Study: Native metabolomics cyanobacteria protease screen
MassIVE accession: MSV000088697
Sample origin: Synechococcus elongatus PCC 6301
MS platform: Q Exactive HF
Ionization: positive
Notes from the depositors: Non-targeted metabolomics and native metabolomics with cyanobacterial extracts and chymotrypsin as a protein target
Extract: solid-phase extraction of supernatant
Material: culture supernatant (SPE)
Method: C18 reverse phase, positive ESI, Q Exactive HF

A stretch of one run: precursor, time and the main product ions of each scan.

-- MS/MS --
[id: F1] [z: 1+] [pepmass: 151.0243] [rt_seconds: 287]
# ProductMz, Intensity
81.071, 57
93.071, 44
95.086, 61
105.070, 24
107.086, 31
109.065, 70
109.102, 42
123.081, 43
123.117, 30
128.019, 36
151.024, 100

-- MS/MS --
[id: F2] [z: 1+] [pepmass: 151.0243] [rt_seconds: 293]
# ProductMz, Intensity
73.048, 22
80.879, 19
81.070, 43
91.058, 23
95.050, 26
95.086, 60
105.070, 20
107.086, 21
109.065, 45
109.101, 31
117.966, 18
123.082, 26
128.020, 21
151.025, 100

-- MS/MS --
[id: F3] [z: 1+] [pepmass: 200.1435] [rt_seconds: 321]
# ProductMz, Intensity
53.039, 2
74.097, 12
74.101, 2
75.100, 8
156.193, 2
157.916, 2
171.105, 6
176.933, 5
194.944, 48
195.943, 4
200.143, 100

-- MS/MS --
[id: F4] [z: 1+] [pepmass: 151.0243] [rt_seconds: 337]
# ProductMz, Intensity
67.055, 30
81.070, 62
91.058, 31
93.070, 44
95.049, 77
95.086, 55
105.070, 55
107.086, 28
109.065, 77
109.101, 53
117.967, 31
123.081, 63
123.117, 46
151.024, 100

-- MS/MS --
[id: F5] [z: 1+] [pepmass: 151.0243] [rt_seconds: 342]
# ProductMz, Intensity
73.047, 26
81.070, 73
93.070, 31
95.050, 29
95.086, 44
105.070, 46
107.086, 27
109.065, 41
109.102, 64
123.081, 60
123.118, 36
128.019, 28
133.102, 62
151.024, 100

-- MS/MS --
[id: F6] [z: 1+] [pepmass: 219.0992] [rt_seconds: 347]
# ProductMz, Intensity
90.935, 10
120.080, 14
141.001, 11
145.100, 14
172.993, 34
195.943, 31
196.009, 17
203.143, 63
219.100, 100

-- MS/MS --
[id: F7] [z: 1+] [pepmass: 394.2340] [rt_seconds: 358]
# ProductMz, Intensity
57.071, 12
72.892, 3
74.097, 100
99.950, 3
143.923, 3
243.113, 7
257.129, 5
258.112, 6
278.826, 4
285.123, 35
303.135, 16
304.120, 6
369.865, 4
383.219, 5

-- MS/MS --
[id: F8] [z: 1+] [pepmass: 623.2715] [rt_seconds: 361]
# ProductMz, Intensity
118.888, 2
126.942, 3
156.807, 4
229.133, 8
257.128, 100
285.124, 13
303.134, 47
303.340, 6
304.226, 3
413.305, 3
494.292, 2
591.995, 3

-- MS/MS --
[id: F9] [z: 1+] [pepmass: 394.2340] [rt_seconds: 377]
# ProductMz, Intensity
57.071, 9
74.097, 100
129.969, 1
243.782, 1
249.888, 1
257.127, 11
258.113, 6
285.124, 2
286.107, 2
303.133, 10
304.117, 14

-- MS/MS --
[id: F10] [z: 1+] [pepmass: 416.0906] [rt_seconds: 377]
# ProductMz, Intensity
60.001, 4
74.097, 5
82.938, 4
208.057, 4
212.037, 5
260.035, 5
314.046, 5
316.026, 6
330.040, 4
332.058, 32
358.036, 12
375.064, 27
376.048, 100
393.073, 11

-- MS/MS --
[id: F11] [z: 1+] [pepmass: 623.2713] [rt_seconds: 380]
# ProductMz, Intensity
93.921, 1
111.104, 1
122.912, 2
183.231, 2
228.986, 2
229.134, 10
257.128, 100
259.144, 4
285.123, 7
303.096, 3
303.134, 45
303.328, 3
304.117, 2
392.094, 2

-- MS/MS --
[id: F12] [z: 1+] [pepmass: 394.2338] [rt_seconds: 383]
# ProductMz, Intensity
57.071, 11
74.097, 100
218.894, 3
218.919, 4
235.809, 2
257.128, 12
258.113, 5
303.135, 9
304.118, 14
384.027, 2

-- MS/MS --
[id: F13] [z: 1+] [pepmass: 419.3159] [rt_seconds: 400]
# ProductMz, Intensity
57.071, 52
71.086, 100
85.102, 48
149.024, 80
217.985, 27

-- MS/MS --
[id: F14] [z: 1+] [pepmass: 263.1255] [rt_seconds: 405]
# ProductMz, Intensity
65.576, 4
76.205, 4
82.416, 4
82.422, 5
114.168, 5
136.205, 4
205.083, 78
218.685, 6
218.707, 15
249.503, 4
263.126, 100

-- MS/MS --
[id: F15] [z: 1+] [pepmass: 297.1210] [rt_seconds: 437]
# ProductMz, Intensity
73.047, 19
91.058, 16
202.897, 14
225.043, 15
266.999, 36
279.111, 73
281.051, 24
283.030, 100
297.121, 68

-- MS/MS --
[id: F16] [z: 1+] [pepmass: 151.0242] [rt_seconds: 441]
# ProductMz, Intensity
67.055, 27
81.070, 69
93.071, 34
95.050, 26
95.086, 45
105.070, 31
107.086, 42
109.065, 74
109.102, 49
123.080, 53
123.116, 27
128.020, 30
133.101, 57
151.024, 100

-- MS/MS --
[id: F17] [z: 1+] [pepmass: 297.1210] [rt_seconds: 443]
# ProductMz, Intensity
73.047, 27
91.058, 24
215.084, 14
218.832, 43
225.044, 18
266.999, 48
283.031, 100

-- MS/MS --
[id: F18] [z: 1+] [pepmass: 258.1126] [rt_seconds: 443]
# ProductMz, Intensity
122.060, 8
134.060, 5
164.071, 20
174.091, 7
174.127, 6
184.112, 5
202.122, 20
212.106, 6
213.110, 5
229.092, 6
230.117, 36
230.137, 13
243.107, 8
258.110, 100

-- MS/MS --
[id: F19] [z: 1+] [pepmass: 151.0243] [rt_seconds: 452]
# ProductMz, Intensity
67.055, 53
81.070, 100
93.070, 32
93.894, 32
95.049, 33
95.086, 88
107.086, 46
109.065, 88
109.102, 53
123.081, 48
123.117, 36
128.019, 43
129.074, 36
151.024, 85

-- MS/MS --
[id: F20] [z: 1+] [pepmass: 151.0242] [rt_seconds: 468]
# ProductMz, Intensity
67.055, 38
73.048, 32
81.070, 77
89.060, 32
93.071, 36
105.070, 40
107.086, 47
109.065, 84
109.102, 50
123.081, 84
123.117, 66
128.020, 54
133.102, 32
151.025, 100

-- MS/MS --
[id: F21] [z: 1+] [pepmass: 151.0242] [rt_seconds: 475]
# ProductMz, Intensity
66.974, 21
67.055, 47
81.070, 72
93.070, 26
95.086, 74
105.070, 35
107.086, 22
109.065, 59
109.101, 53
123.080, 50
123.117, 42
145.871, 22
151.024, 100

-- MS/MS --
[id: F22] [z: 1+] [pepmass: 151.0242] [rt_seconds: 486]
# ProductMz, Intensity
67.055, 54
81.070, 89
95.086, 94
105.070, 37
107.086, 45
109.065, 61
109.101, 60
115.843, 35
117.966, 37
123.081, 100
123.117, 37
128.019, 42
133.102, 42
151.025, 91

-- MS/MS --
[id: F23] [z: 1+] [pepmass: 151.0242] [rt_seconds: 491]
# ProductMz, Intensity
67.055, 40
81.070, 80
93.070, 30
95.086, 90
100.025, 37
105.070, 46
107.086, 41
109.065, 83
109.101, 31
123.080, 66
123.117, 46
128.020, 70
133.101, 43
151.024, 100

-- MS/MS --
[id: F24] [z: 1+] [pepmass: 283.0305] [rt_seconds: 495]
# ProductMz, Intensity
81.070, 3
88.902, 3
136.886, 3
150.134, 3
184.791, 3
219.952, 3
224.058, 4
250.998, 3
266.998, 9
268.978, 100

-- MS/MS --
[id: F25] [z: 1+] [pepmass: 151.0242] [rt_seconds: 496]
# ProductMz, Intensity
81.071, 100
93.071, 80
95.086, 85
105.071, 51
109.064, 55
118.035, 34
123.081, 51
123.117, 49
128.019, 68
146.029, 31
151.025, 96

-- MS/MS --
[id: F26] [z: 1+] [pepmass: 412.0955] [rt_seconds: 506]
# ProductMz, Intensity
74.097, 9
287.047, 5
301.064, 23
315.081, 5
325.062, 5
329.058, 100
329.100, 8
343.034, 7
343.075, 58
353.058, 15
357.056, 5
361.085, 16
371.068, 29
389.078, 46

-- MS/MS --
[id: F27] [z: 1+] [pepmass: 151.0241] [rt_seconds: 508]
# ProductMz, Intensity
67.055, 19
81.070, 52
93.070, 24
95.049, 39
95.086, 38
105.070, 37
107.086, 56
109.065, 43
109.101, 23
123.080, 39
128.020, 29
133.101, 29
151.024, 100

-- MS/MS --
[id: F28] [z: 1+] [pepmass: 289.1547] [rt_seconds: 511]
# ProductMz, Intensity
109.102, 7
111.934, 3
134.060, 9
152.071, 18
174.091, 7
188.107, 6
201.138, 5
212.105, 3
229.134, 100
231.138, 19
244.134, 4
261.159, 5
271.143, 7
289.152, 60

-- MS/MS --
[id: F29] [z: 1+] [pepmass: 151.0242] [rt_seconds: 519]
# ProductMz, Intensity
67.055, 88
79.054, 40
81.070, 100
93.070, 56
95.086, 91
105.070, 88
109.065, 65
109.102, 61
123.081, 59
123.117, 32
128.020, 58
133.102, 55
148.121, 34
151.024, 97

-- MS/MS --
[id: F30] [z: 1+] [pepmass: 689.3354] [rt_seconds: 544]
# ProductMz, Intensity
65.040, 5
116.950, 5
295.114, 6
527.283, 36
689.333, 100

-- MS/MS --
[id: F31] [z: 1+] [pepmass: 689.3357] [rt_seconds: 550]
# ProductMz, Intensity
220.138, 19
220.160, 6
365.231, 8
527.282, 49
550.193, 7
604.653, 6
612.796, 5
689.333, 100

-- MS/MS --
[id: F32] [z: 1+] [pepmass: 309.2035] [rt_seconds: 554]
# ProductMz, Intensity
59.050, 7
85.113, 6
122.010, 6
130.021, 6
187.038, 6
194.143, 6
221.969, 13
291.192, 15
309.204, 100

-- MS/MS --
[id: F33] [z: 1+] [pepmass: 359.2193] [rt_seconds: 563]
# ProductMz, Intensity
74.097, 10
182.169, 5
217.151, 24
303.326, 6
359.220, 100

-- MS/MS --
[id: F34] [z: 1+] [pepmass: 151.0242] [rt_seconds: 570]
# ProductMz, Intensity
67.055, 45
81.070, 82
91.054, 30
93.070, 34
95.086, 100
105.070, 53
109.065, 89
109.102, 69
123.080, 70
123.117, 43
128.019, 67
133.101, 29
146.030, 33
151.024, 97

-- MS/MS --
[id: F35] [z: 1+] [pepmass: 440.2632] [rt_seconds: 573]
# ProductMz, Intensity
53.950, 4
63.958, 4
201.120, 5
265.984, 5
305.209, 100
394.369, 5
440.261, 15

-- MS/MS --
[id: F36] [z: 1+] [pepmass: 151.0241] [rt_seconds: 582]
# ProductMz, Intensity
67.055, 34
81.070, 81
91.900, 28
93.070, 29
95.086, 88
105.070, 37
107.085, 33
109.065, 68
109.102, 52
120.941, 23
123.080, 38
123.117, 45
128.020, 43
151.024, 100

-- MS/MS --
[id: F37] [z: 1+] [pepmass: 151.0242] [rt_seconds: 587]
# ProductMz, Intensity
67.055, 58
81.070, 61
95.086, 100
100.025, 31
105.070, 47
107.086, 29
109.065, 65
109.101, 69
123.081, 37
123.117, 42
128.020, 29
151.024, 98

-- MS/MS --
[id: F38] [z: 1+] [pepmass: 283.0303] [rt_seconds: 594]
# ProductMz, Intensity
81.070, 3
99.097, 3
139.075, 4
218.909, 11
266.999, 14
268.978, 100
276.189, 3

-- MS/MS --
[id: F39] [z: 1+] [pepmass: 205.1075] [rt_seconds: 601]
# ProductMz, Intensity
121.101, 4
137.009, 6
139.023, 1
149.024, 2
153.004, 18
155.019, 25
159.117, 1
167.056, 2
171.014, 100
181.071, 3
197.066, 21

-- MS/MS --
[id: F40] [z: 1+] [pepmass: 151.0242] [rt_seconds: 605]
# ProductMz, Intensity
67.055, 59
73.048, 29
79.055, 28
81.070, 59
95.086, 68
105.070, 45
107.086, 36
109.065, 60
109.101, 31
123.117, 24
128.020, 43
133.102, 29
145.817, 21
151.024, 100

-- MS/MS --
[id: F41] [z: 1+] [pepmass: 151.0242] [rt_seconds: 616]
# ProductMz, Intensity
67.055, 49
77.872, 24
81.070, 92
95.086, 92
105.070, 48
107.086, 24
109.065, 48
109.101, 48
123.081, 31
128.018, 46
146.030, 26
151.025, 100

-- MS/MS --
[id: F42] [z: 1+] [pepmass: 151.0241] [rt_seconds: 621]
# ProductMz, Intensity
67.055, 63
81.070, 93
93.071, 41
95.086, 93
105.070, 39
107.085, 49
109.065, 64
109.102, 62
110.061, 28
123.080, 33
123.117, 43
128.019, 63
147.003, 29
151.024, 100

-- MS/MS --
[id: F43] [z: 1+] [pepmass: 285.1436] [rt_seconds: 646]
# ProductMz, Intensity
68.964, 3
69.070, 4
93.070, 3
95.086, 4
107.086, 4
109.102, 4
159.116, 4
220.023, 9
261.108, 4
268.978, 9
270.977, 5
285.144, 100

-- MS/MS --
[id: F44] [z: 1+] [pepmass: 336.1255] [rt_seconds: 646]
# ProductMz, Intensity
65.961, 6
165.037, 6
218.745, 12
218.769, 16
295.098, 14
303.332, 8
313.110, 100

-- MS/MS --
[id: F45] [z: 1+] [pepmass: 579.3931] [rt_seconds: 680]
# ProductMz, Intensity
56.966, 1
74.097, 2
189.005, 2
291.163, 40
309.140, 3
309.173, 100
327.184, 15
332.190, 2

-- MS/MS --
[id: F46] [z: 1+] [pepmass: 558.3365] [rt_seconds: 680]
# ProductMz, Intensity
55.935, 39
72.938, 13
90.948, 19
151.977, 12
165.972, 19
183.982, 14
263.073, 9
267.069, 12
281.084, 12
306.128, 100
415.230, 13
429.246, 12
487.251, 11
558.334, 9

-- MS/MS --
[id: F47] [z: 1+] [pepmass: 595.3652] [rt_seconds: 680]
# ProductMz, Intensity
67.957, 2
79.074, 1
216.818, 10
255.084, 2
292.171, 1
303.105, 3
303.323, 3
305.120, 14
306.138, 7
307.136, 100
323.131, 5
324.149, 3
325.146, 44
348.162, 4

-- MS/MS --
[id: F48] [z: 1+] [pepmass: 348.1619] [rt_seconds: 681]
# ProductMz, Intensity
59.064, 6
72.938, 6
74.097, 10
108.960, 5
175.949, 5
216.860, 16
216.887, 23
255.083, 6
303.332, 8
305.120, 29
307.136, 100
323.130, 8
325.146, 35

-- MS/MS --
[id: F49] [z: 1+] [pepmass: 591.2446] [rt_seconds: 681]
# ProductMz, Intensity
149.977, 5
220.262, 12
272.112, 5
333.794, 5
365.230, 100
386.318, 6

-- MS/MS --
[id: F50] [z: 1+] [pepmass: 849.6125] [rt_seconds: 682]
# ProductMz, Intensity
90.890, 5
90.896, 6
291.163, 41
309.174, 100
316.328, 6
327.185, 32
655.205, 7

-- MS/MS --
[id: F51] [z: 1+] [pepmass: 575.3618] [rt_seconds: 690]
# ProductMz, Intensity
307.158, 14
325.169, 100
343.179, 32
348.184, 2
575.362, 10

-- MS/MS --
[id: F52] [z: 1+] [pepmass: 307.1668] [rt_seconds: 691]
# ProductMz, Intensity
56.966, 60
95.086, 30
125.913, 24
173.049, 26
185.049, 27
197.012, 27
198.990, 23
213.007, 26
214.986, 54
229.002, 100
247.013, 34
255.089, 24
303.309, 27
303.343, 25

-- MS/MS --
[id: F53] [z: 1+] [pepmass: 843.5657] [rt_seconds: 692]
# ProductMz, Intensity
84.974, 2
85.873, 2
303.329, 7
307.156, 12
325.134, 2
325.168, 100
343.180, 39
423.942, 2
558.406, 2
575.362, 51
832.124, 3

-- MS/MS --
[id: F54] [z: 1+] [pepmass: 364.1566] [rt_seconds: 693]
# ProductMz, Intensity
71.973, 3
72.938, 7
74.097, 38
158.940, 3
220.028, 5
220.052, 11
257.881, 3
271.062, 6
303.328, 4
321.115, 11
323.131, 24
339.126, 4
341.093, 4
341.141, 100

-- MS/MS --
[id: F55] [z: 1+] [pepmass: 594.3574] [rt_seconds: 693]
# ProductMz, Intensity
55.935, 7
303.327, 5
308.145, 10
309.150, 6
310.124, 6
322.126, 9
323.129, 16
335.244, 7
336.239, 8
340.144, 33
341.141, 100
358.146, 6
576.348, 11
576.458, 7

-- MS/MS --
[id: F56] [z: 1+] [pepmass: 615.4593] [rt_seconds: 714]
# ProductMz, Intensity
119.089, 5
319.224, 100
337.221, 23
355.234, 17

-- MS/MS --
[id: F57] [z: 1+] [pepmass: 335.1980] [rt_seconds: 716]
# ProductMz, Intensity
56.966, 100
74.014, 51
89.050, 52
160.939, 67
263.843, 57
303.314, 63

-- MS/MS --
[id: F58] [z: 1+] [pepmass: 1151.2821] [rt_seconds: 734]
# ProductMz, Intensity
91.058, 10
127.917, 5
152.087, 4
167.056, 6
219.211, 12
285.010, 5
286.009, 6
299.063, 7
300.059, 4
301.061, 6
359.028, 5
361.028, 5
491.027, 4
1151.282, 100

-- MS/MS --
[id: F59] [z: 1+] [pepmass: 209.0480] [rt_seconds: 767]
# ProductMz, Intensity
51.985, 68
55.055, 63
84.950, 61
135.117, 78
209.047, 100

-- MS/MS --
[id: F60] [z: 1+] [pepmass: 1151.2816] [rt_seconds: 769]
# ProductMz, Intensity
91.058, 18
127.917, 5
167.056, 8
225.043, 6
285.011, 10
287.007, 6
299.063, 9
300.062, 5
301.061, 6
355.071, 6
357.068, 8
360.028, 6
361.029, 9
1151.281, 100

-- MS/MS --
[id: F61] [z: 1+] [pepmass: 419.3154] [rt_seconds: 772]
# ProductMz, Intensity
57.071, 46
71.086, 100
85.102, 44
149.023, 93

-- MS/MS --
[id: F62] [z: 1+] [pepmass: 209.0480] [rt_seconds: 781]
# ProductMz, Intensity
136.004, 100

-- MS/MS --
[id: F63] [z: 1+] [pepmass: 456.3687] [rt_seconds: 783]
# ProductMz, Intensity
55.904, 5
60.924, 4
153.004, 17
155.019, 22
171.014, 100
179.055, 8
181.071, 7
197.066, 41
218.757, 15
259.982, 5
303.332, 6
359.868, 5

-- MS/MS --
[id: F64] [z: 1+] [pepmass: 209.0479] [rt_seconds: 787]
# ProductMz, Intensity
81.027, 50
119.007, 46
126.842, 42
150.123, 46
203.939, 60
209.048, 100

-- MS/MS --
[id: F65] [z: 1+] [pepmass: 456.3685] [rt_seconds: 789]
# ProductMz, Intensity
153.003, 14
155.019, 24
171.014, 100
197.066, 38
202.234, 6
339.311, 6
382.881, 5

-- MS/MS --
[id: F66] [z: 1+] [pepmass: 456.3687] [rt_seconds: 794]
# ProductMz, Intensity
91.055, 5
101.884, 6
153.004, 19
155.020, 18
171.014, 100
181.071, 6
197.066, 38
224.983, 7
283.938, 5
309.033, 6
451.061, 6

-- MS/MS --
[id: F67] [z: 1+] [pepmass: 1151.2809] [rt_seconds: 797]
# ProductMz, Intensity
91.058, 12
127.917, 4
167.056, 9
217.224, 12
217.250, 5
285.009, 6
287.006, 5
299.063, 5
301.059, 4
357.068, 6
359.027, 6
361.027, 8
362.030, 5
1151.281, 100

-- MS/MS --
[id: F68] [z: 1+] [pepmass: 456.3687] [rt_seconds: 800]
# ProductMz, Intensity
66.997, 5
153.003, 18
155.019, 20
171.014, 100
197.066, 33
222.020, 11
233.010, 6
391.194, 5

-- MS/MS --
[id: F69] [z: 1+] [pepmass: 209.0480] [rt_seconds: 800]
# ProductMz, Intensity
52.036, 46
91.054, 55
107.086, 63
203.939, 70
209.048, 100

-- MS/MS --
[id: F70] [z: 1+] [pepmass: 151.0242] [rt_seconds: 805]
# ProductMz, Intensity
77.973, 31
81.071, 32
95.086, 50
100.025, 78
109.065, 73
109.101, 52
123.081, 49
123.117, 39
128.019, 95
151.024, 100

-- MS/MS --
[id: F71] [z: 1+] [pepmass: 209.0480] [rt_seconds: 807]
# ProductMz, Intensity
59.932, 72
69.071, 100
96.051, 77
166.815, 83
173.956, 100

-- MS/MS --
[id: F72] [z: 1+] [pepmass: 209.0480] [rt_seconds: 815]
# ProductMz, Intensity
76.879, 100
131.160, 85
143.142, 83

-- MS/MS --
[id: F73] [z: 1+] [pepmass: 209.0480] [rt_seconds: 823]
# ProductMz, Intensity
128.155, 56
141.924, 58
209.049, 100

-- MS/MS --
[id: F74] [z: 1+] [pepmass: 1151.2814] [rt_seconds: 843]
# ProductMz, Intensity
91.058, 11
127.917, 6
167.056, 8
285.008, 6
286.011, 5
287.008, 8
299.063, 7
300.064, 4
301.058, 5
303.317, 4
356.074, 7
357.069, 5
361.029, 8
1151.281, 100

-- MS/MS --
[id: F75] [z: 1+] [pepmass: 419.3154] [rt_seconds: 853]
# ProductMz, Intensity
57.071, 53
71.086, 99
85.102, 50
149.023, 100

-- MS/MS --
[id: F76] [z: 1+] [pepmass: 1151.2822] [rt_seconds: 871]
# ProductMz, Intensity
91.058, 17
127.917, 6
167.055, 10
222.887, 6
225.043, 6
285.010, 11
287.007, 7
299.063, 8
301.060, 9
356.070, 6
357.069, 12
360.031, 6
361.027, 7
1151.282, 100

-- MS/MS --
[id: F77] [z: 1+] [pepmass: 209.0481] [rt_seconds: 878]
# ProductMz, Intensity
202.253, 75
203.939, 83
209.047, 100

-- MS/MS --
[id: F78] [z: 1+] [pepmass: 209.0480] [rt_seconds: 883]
# ProductMz, Intensity
203.938, 89
209.047, 100

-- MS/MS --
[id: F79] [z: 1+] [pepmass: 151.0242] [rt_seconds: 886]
# ProductMz, Intensity
75.068, 22
81.070, 39
91.056, 21
95.085, 29
105.070, 53
109.065, 52
109.102, 29
123.080, 28
128.019, 47
151.024, 100

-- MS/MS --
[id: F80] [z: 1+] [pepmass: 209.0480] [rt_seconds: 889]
# ProductMz, Intensity
108.003, 66
203.938, 100
207.030, 63
209.048, 78

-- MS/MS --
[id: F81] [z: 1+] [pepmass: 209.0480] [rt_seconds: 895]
# ProductMz, Intensity
50.973, 40
61.907, 40
173.949, 41
189.183, 50
209.048, 100

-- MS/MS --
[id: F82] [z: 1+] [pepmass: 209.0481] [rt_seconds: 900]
# ProductMz, Intensity
57.982, 54
95.086, 65
178.951, 67
209.048, 100

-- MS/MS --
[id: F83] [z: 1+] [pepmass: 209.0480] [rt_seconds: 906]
# ProductMz, Intensity
54.912, 41
63.885, 39
108.880, 56
134.842, 40
192.981, 58
207.034, 46
209.047, 100

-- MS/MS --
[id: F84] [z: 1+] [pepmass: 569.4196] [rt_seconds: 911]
# ProductMz, Intensity
57.071, 16
59.034, 4
74.097, 100
174.849, 4
303.328, 13
426.756, 5

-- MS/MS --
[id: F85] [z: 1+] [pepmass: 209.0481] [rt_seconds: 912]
# ProductMz, Intensity
159.910, 32
209.049, 100

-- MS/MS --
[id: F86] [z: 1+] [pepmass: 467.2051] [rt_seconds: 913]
# ProductMz, Intensity
62.982, 23
76.087, 5
76.913, 5
167.942, 5
198.964, 74
217.222, 29
242.955, 36
303.333, 9
311.089, 37
325.818, 6
355.080, 67
467.204, 100

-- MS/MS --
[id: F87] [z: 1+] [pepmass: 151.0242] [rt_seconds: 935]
# ProductMz, Intensity
81.070, 31
93.070, 30
95.086, 54
100.025, 66
105.003, 46
109.065, 43
123.080, 32
128.019, 100
145.924, 36
151.024, 81

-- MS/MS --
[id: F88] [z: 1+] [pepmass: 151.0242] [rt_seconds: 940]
# ProductMz, Intensity
54.990, 46
68.983, 47
79.001, 37
81.070, 44
95.086, 59
100.025, 60
102.006, 44
109.903, 65
123.081, 46
128.019, 100
140.151, 46
151.025, 98

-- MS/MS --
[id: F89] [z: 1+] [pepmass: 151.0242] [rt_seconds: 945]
# ProductMz, Intensity
81.070, 59
86.993, 36
95.086, 46
123.081, 45
128.019, 87
151.025, 100

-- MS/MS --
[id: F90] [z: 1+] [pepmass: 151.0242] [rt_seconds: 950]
# ProductMz, Intensity
59.890, 29
91.068, 30
95.086, 42
109.065, 50
117.966, 47
128.019, 86
140.983, 32
146.029, 36
151.024, 100

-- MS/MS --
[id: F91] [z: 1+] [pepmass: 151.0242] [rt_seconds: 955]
# ProductMz, Intensity
81.070, 28
82.014, 29
95.086, 64
101.078, 21
109.065, 36
116.966, 23
117.966, 42
128.019, 63
151.024, 100
